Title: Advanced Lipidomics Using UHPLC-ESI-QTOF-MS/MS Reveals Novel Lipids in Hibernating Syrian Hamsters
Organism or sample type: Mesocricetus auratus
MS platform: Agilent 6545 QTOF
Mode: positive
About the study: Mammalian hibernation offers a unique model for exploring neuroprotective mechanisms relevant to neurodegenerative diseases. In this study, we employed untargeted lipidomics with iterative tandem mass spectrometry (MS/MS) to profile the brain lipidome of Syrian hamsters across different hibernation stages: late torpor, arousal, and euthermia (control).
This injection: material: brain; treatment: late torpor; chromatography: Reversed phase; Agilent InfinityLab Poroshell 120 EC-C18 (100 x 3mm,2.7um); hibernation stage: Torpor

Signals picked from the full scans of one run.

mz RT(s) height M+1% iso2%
723.640 760 1.4e3 - -
685.624 760 1.3e3 - -
1144.366 760 1.1e3 - -
752.718 760 7.9e2 - -
722.711 761 1.5e3 - -
1018.819 761 1.4e3 63 -
1076.873 761 1.3e3 87 72
142.140 761 1.3e3 - -
814.677 761 1.1e3 60 -
718.666 761 9.2e2 - -
683.629 761 8.5e2 - -
647.558 761 7.6e2 - -
649.659 761 7.4e2 - -
949.818 762 8.0e2 - -
866.764 763 2.1e3 - -
1039.811 763 1.8e3 77 41
1020.833 763 1.1e3 - -
699.659 763 9.9e2 - -
828.694 763 8.7e2 - -
653.639 763 8.1e2 - -
1277.351 764 3.6e3 116 76
968.804 764 3.3e3 63 -
1026.855 764 3.1e3 63 -
1276.352 764 2.6e3 - -
994.819 764 2.5e3 89 33
1052.872 764 2.4e3 68 35
1016.800 764 1.1e3 - -
673.550 764 8.1e2 - -
880.779 765 2.3e3 - -
739.658 765 9.8e2 - -
355.368 765 9.4e2 - -
869.719 766 3.0e3 60 24
741.652 766 1.5e3 56 -
696.651 766 1.4e3 - -
717.578 766 1.2e3 - -
702.606 766 1.1e3 - -
812.655 767 5.7e3 64 -
795.628 767 2.7e3 - -
1013.798 767 2.4e3 63 28
817.612 767 2.1e3 - -
737.679 767 7.7e2 - -
1257.412 768 1.6e3 114 -
603.534 768 1.0e3 - -
1218.385 768 8.3e2 - -
879.775 769 3.7e3 - -
721.623 769 2.9e3 44 -
881.780 769 1.5e3 - -
740.716 769 8.9e2 - -
1012.829 770 1.3e3 - -
667.650 770 1.2e3 - -
607.603 770 1.1e3 - -
736.727 770 1.1e3 - -
768.753 770 8.9e2 - -
608.607 770 7.8e2 - -
753.671 771 3.6e3 55 20
712.644 771 1.9e3 48 -
419.315 771 1.0e3 - -
789.619 771 9.0e2 - -
610.608 771 8.7e2 - -
733.568 771 7.4e2 - -
1351.370 772 3.6e3 87 66
283.175 772 2.7e3 - -
1350.371 772 2.5e3 - -
725.652 772 1.9e3 - -
847.662 772 8.8e2 - -
934.828 772 7.8e2 - -
951.755 773 3.3e3 67 -
383.330 773 1.9e3 - -
779.688 773 1.7e3 46 -
861.676 773 1.2e3 - -
893.792 774 1.9e3 65 -
655.633 774 1.3e3 - -
110.084 774 1.1e3 - -
319.283 774 7.4e2 - -
1331.429 775 1.1e3 - -
493.024 775 7.6e2 - -
863.637 775 7.5e2 68 -
805.703 776 2.0e3 67 -
1332.430 776 1.6e3 99 73
842.709 776 1.2e3 82 -
764.676 777 1.0e3 - -
962.910 778 1.6e3 75 42
665.655 779 6.0e3 52 -
738.744 779 2.2e3 - -
1022.851 779 1.2e3 - -
199.187 779 8.9e2 - -
1080.903 779 8.6e2 - -
723.639 780 2.5e3 68 -
782.770 780 2.1e3 48 -
996.835 780 1.9e3 70 -
831.717 780 1.5e3 59 -
1054.888 780 1.4e3 - -
724.719 780 1.2e3 - -
746.699 780 8.6e2 - -
711.660 780 8.1e2 - -
1465.415 780 4.9e3 - -
898.753 780 3.3e3 34 19
1424.389 780 1.7e3 136 -
767.689 780 1.7e3 - -
367.335 780 7.9e2 - -
907.808 781 1.9e3 65 43
333.334 781 1.6e3 - -
603.534 781 1.4e3 - -
876.860 781 1.4e3 63 -
726.659 781 1.3e3 53 -
1480.022 781 1.0e3 - -
210.196 781 8.3e2 - -
1458.039 781 7.6e2 - -
793.705 782 1.7e3 62 -
178.134 782 1.2e3 - -
860.816 782 9.6e2 - -
157.140 783 1.3e3 - -
856.724 783 1.3e3 87 -
1406.447 783 1.2e3 125 102
1041.828 783 1.1e3 65 -
924.014 783 8.6e2 - -
897.750 784 5.1e3 - -
393.008 784 9.1e2 - -
851.777 784 7.7e2 - -
337.179 784 7.3e2 - -
198.185 785 3.7e3 - -
819.718 785 2.3e3 63 -
778.691 785 1.1e3 - -
681.653 785 8.8e2 - -
150.127 785 8.2e2 - -
128.126 786 1.5e3 - -
679.671 787 2.9e3 61 -
392.990 787 7.7e2 - -
989.812 788 1.0e3 70 -
804.706 788 7.8e2 - -
1540.434 789 5.6e3 110 -
1539.433 789 3.3e3 - -
845.733 789 1.6e3 79 -
752.758 789 1.3e3 - -
118.123 789 1.2e3 - -
1498.407 789 1.2e3 141 -
166.159 789 1.0e3 - -
740.676 790 2.7e3 51 -
796.785 790 8.5e2 - -
781.703 791 4.7e3 62 17
1112.902 791 1.1e3 69 -
465.388 791 9.1e2 - -
761.601 791 8.9e2 59 -
1480.468 791 8.3e2 142 -
764.759 791 8.2e2 72 -
635.635 791 7.7e2 - -
745.631 792 9.1e2 - -
413.266 792 8.6e2 - -
771.647 792 8.0e2 - -
807.718 793 4.1e3 55 -
766.692 793 1.5e3 - -
693.686 794 3.9e3 - -
870.739 794 2.0e3 63 31
435.379 794 1.6e3 - -
875.693 794 1.1e3 - -
129.109 794 9.7e2 - -
723.639 794 8.3e2 - -
877.845 795 1.9e3 61 -
891.668 795 1.1e3 61 -
1086.887 795 1.1e3 77 -
833.734 796 5.6e3 66 -
792.707 796 2.5e3 - -
797.662 796 1.1e3 62 -
813.637 796 9.5e2 - -
327.381 797 1.1e3 - -
951.757 797 9.2e2 - -
925.779 798 4.4e3 63 30
935.838 798 1.2e3 76 -
884.753 798 1.1e3 - -
695.673 798 1.1e3 - -
859.749 799 3.6e3 62 -
1613.452 799 2.4e3 150 -
937.795 799 1.5e3 - -
398.232 799 9.5e2 - -
889.709 799 7.9e2 - -
766.775 800 2.3e3 52 -
694.690 800 2.0e3 - -
818.723 800 1.4e3 - -
1005.952 800 1.0e3 78 -
795.718 801 4.5e3 61 23
862.833 801 2.1e3 70 -
810.801 801 1.5e3 50 -
754.691 802 2.7e3 38 -
885.762 802 1.6e3 54 -
463.317 802 1.2e3 - -
888.849 803 2.3e3 61 -
880.798 803 8.3e2 - -
785.663 803 8.2e2 - -
775.622 803 7.8e2 63 -
739.692 803 7.6e2 - -
332.331 804 4.6e3 - -
904.890 804 2.2e3 54 -
215.983 804 7.6e2 - -
821.734 805 4.7e3 57 -
780.707 805 2.1e3 - -
707.702 805 1.8e3 59 -
801.636 805 9.4e2 - -
811.679 806 1.1e3 - -
400.345 806 1.0e3 - -
226.994 806 9.8e2 - -
